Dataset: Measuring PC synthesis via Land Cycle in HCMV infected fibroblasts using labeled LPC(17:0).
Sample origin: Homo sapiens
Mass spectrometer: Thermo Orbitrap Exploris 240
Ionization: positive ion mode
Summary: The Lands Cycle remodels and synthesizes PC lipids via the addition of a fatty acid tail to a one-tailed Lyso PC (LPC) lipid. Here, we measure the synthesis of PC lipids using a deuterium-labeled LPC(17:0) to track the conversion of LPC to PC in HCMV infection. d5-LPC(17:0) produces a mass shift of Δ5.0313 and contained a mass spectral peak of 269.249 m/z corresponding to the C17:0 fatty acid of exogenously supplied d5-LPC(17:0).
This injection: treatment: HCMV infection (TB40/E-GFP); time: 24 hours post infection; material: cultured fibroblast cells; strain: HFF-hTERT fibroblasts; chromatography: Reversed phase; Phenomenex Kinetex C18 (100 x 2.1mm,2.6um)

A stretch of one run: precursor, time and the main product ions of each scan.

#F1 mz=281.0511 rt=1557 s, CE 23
58.0390,43
102.0703,43
144.1870,42
228.9643,54
281.0520,100

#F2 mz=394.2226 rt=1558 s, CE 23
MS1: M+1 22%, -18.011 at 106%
51.9768,82
97.9441,94
105.9343,90
181.0152,89
183.9428,98
225.0639,100
374.9238,92

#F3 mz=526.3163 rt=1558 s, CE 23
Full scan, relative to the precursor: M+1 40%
59.0263,63
76.9868,62
83.0252,60
111.1497,55
228.9637,100
340.7551,66

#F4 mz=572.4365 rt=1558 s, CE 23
88.9781,100
102.7775,68
103.5210,72
180.7126,81
310.4912,75
508.8389,68

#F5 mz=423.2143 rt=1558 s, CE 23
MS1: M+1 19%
53.2704,13
58.1694,14
62.8803,14
66.5268,15
128.3313,13
142.6660,13
203.0851,100
218.6654,13
328.1176,16
409.1639,14

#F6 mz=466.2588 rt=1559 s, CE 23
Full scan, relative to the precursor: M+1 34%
56.7392,44
63.4646,51
74.7487,47
77.8616,53
79.7024,48
88.2833,51
105.2973,47
117.5594,45
182.6266,48
200.7458,50
202.0895,100
205.5253,54
295.5593,49
367.2603,45

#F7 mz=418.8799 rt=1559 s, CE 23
79.9734,49
202.0895,100
203.0697,57
219.7567,51
228.9606,96
228.9723,74
284.0657,52

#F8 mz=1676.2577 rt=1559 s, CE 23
178.5640,80
231.0710,68
268.5731,82
283.7211,75
727.3505,92
1424.2250,100

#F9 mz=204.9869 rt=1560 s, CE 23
61.0713,10
85.0872,10
130.0246,8
176.9827,9
204.9870,100

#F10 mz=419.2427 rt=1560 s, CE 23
54.8297,85
57.5413,100
68.4865,76
73.6310,97
73.9532,86
114.3813,96
199.9595,86
412.8711,83

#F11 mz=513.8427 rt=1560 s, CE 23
57.9174,86
64.9680,80
72.0291,95
154.1036,89
228.9691,100

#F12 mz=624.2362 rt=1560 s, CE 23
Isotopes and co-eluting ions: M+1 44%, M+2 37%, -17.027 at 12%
66.0432,86
71.0512,83
108.8502,74
130.1200,76
147.1300,80
192.1945,99
363.1021,100
369.7618,92
414.7582,96
463.1189,96

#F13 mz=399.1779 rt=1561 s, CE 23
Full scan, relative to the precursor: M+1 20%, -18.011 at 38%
148.0387,2
203.0851,10
301.2242,2
353.7835,2
399.1778,100

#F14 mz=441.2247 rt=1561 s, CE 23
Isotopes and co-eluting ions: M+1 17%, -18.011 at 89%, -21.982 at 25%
55.9223,3
59.8943,3
114.1094,3
144.8630,3
189.7967,3
190.0643,3
208.8416,3
441.2245,100

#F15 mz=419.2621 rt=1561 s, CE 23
88.9782,83
106.0988,92
118.8601,86
137.9912,88
181.1241,86
307.0767,100

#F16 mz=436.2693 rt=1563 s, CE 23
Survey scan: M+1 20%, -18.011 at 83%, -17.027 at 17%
53.9856,91
54.9985,81
91.0402,97
228.9582,94
228.9710,96
276.9958,100
354.6917,79

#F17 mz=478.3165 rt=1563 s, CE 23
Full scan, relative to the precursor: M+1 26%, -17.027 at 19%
52.3436,96
53.6560,92
56.6547,78
56.7836,93
59.2290,85
80.1067,96
86.3366,91
101.3232,84
162.6935,93
214.3751,94
281.8103,100

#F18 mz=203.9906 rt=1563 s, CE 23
45.9240,12
53.0672,11
63.9999,12
87.0877,11
203.9907,100

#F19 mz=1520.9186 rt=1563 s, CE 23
164.0616,78
170.1830,85
177.1439,76
180.3143,71
194.0697,80
393.0847,92
579.1011,86
666.3648,84
1380.9363,100

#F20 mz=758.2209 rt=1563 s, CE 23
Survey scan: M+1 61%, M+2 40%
149.0454,7
167.0556,10
221.0844,16
225.0432,13
239.0958,18
281.0508,40
295.1035,6
299.0614,100
355.0699,43
359.0280,39
415.0362,41
429.0887,61
503.1062,58
624.1559,7

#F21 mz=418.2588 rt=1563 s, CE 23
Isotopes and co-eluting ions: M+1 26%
88.9778,100
169.9884,99
197.8630,91
245.2806,97
390.4818,92

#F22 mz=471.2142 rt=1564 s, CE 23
79.9420,11
119.1046,11
124.0967,11
148.1720,10
377.9894,12
434.4750,11
444.3281,12
471.2151,100

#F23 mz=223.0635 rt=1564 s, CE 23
65.9306,21
142.8380,18
202.0895,46
223.0632,100

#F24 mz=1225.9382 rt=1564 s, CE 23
158.1611,55
202.0894,100
214.2024,55
234.1742,54
257.1902,49
350.1796,61
354.4102,56
990.4050,61

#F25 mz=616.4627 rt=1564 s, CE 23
126.1394,24
228.9678,100
322.3146,23
532.9033,23
538.7316,26

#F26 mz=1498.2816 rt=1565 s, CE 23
154.4434,86
243.0824,87
1454.3866,100

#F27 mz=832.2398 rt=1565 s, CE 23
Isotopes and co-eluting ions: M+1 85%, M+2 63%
98.8774,8
99.9852,10
174.0938,9
202.0894,18
221.0847,28
239.0952,14
281.0511,13
299.0619,28
343.6776,10
355.0696,100
359.0306,11
415.0364,19
429.0882,11
643.3105,11

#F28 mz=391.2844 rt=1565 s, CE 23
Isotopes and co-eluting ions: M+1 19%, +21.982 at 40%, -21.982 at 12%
90.1121,54
120.9910,50
202.0895,100
228.9664,65

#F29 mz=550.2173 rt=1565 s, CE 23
111.1011,49
142.1792,46
150.8678,49
202.0897,100
319.2228,61
406.7941,48
419.8538,46
431.5265,58
454.2684,48

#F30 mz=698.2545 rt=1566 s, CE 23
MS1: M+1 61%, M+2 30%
77.0622,53
153.9935,63
228.9605,87
239.0961,79
369.1223,100
519.1721,62

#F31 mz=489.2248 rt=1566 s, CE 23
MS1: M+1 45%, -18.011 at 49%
70.9025,6
84.8810,6
127.9707,5
187.0060,5
228.9685,6
254.8925,5
286.3568,6
489.2247,100

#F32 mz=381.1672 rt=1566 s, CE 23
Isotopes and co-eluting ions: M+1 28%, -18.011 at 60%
50.0134,6
68.9514,5
69.0571,6
121.9193,6
212.1893,6
225.0368,5
228.9591,18
228.9743,16
381.1674,100

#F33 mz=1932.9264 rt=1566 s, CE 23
211.4217,73
263.0409,100
287.7514,93
469.4859,81

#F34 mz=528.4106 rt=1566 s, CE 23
202.0894,100
231.0309,55
411.8097,61
470.8496,60
511.3855,54

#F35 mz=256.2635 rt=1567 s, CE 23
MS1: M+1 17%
230.0931,1
256.2633,100

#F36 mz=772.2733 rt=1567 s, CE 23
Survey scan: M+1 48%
80.9479,100
97.0547,63
239.0947,84
282.2043,55
286.3027,63
341.2426,63
585.8068,89

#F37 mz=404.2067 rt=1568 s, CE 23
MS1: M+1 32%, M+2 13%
61.9430,85
71.9201,100
88.9783,89
172.9133,88

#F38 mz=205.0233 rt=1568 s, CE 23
88.9784,7
109.9003,7
202.0895,13
205.0234,100

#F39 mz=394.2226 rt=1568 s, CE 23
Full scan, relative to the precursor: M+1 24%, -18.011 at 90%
50.6709,94
51.9393,83
53.3361,87
72.4729,93
75.1528,81
75.3082,96
76.2021,99
185.9874,86
263.5479,93
333.5867,100

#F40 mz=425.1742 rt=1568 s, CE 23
100.9378,26
202.0895,53
409.0343,26
425.1732,100

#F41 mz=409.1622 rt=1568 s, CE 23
102.9417,24
102.9881,22
115.9331,25
409.1629,100

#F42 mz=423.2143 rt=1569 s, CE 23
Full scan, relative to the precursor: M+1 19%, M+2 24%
108.0943,5
132.8477,5
135.1507,5
202.0776,29
244.9403,5
249.3099,6
324.1765,6
329.0647,5
336.0804,5
338.2542,5
338.7457,6
403.8978,5
423.2141,100

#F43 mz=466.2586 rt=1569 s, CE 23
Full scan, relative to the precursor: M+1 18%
94.1268,20
158.8853,15
202.0779,100
203.0816,19
372.6981,15
391.2736,16

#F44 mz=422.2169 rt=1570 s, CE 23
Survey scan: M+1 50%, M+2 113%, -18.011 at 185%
64.0647,23
202.0779,100
228.9655,67
328.7296,26
355.1168,26

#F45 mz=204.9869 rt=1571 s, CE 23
88.9784,28
131.9896,10
202.0778,46
203.0819,8
204.9870,100

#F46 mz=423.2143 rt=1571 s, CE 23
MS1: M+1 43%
161.8009,15
202.0779,100
228.9666,97
276.7910,16
288.0829,18
314.0850,15
330.1876,16
334.9835,14

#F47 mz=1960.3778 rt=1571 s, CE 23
187.3613,16
202.0781,100
203.4422,18
228.9678,26
275.4897,16
427.6609,20
477.7033,16
497.2982,16
786.6969,24
1168.3142,21
1874.4473,18

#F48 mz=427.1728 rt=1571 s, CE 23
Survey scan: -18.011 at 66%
67.0762,15
70.9109,14
71.0918,16
202.0777,100
209.2349,15
427.1730,97

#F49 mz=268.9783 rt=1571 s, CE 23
52.9782,14
58.9174,18
186.1734,15
202.0779,100
256.7105,15

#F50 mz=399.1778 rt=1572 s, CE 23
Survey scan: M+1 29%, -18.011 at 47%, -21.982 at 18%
54.0414,2
88.9782,2
178.1332,2
228.9652,3
252.7977,2
351.1479,2
399.1775,100

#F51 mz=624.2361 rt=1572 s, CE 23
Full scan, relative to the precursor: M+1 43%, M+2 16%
87.9820,77
106.0855,79
207.8574,77
426.2607,99
556.8716,100

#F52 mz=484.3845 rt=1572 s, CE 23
57.0113,95
73.9057,87
84.0544,81
154.8414,86
206.8887,100
327.8917,80

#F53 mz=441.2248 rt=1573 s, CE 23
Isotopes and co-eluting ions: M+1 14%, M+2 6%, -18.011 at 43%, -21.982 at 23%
80.0904,5
85.9646,4
103.9893,4
136.0627,4
228.9653,5
441.2245,100

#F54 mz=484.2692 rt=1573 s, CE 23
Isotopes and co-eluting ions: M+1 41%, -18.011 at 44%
116.0231,27
204.8635,27
207.0035,27
228.9715,34
275.2378,27
484.2757,100

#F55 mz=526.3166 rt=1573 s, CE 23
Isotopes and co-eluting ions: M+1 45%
117.0061,93
127.9794,91
140.8996,78
260.9049,80
271.8350,80
353.1238,100
422.0628,88
439.6796,83

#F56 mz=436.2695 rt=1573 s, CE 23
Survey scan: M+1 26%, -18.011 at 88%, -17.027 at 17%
63.0600,68
73.0301,62
88.9783,95
199.8857,88
228.9648,100

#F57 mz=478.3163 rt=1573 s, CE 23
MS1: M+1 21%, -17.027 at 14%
103.1395,89
107.9238,94
363.2530,100
433.1137,96

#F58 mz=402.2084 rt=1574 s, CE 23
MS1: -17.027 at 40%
105.8976,75
139.1283,88
152.9099,78
204.0272,100

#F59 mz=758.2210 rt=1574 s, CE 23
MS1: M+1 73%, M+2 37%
149.0451,14
221.0853,15
225.0433,12
239.0954,15
281.0514,35
295.1041,9
299.0618,100
341.0193,10
355.0699,36
359.0290,33
415.0358,44
429.0890,55
503.1081,46
758.2198,7

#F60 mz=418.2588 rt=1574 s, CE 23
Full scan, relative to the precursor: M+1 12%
51.9406,54
63.9978,68
65.9906,59
78.0247,58
100.1013,62
188.0958,63
202.0895,100
217.2288,62
264.2588,63
296.1055,60
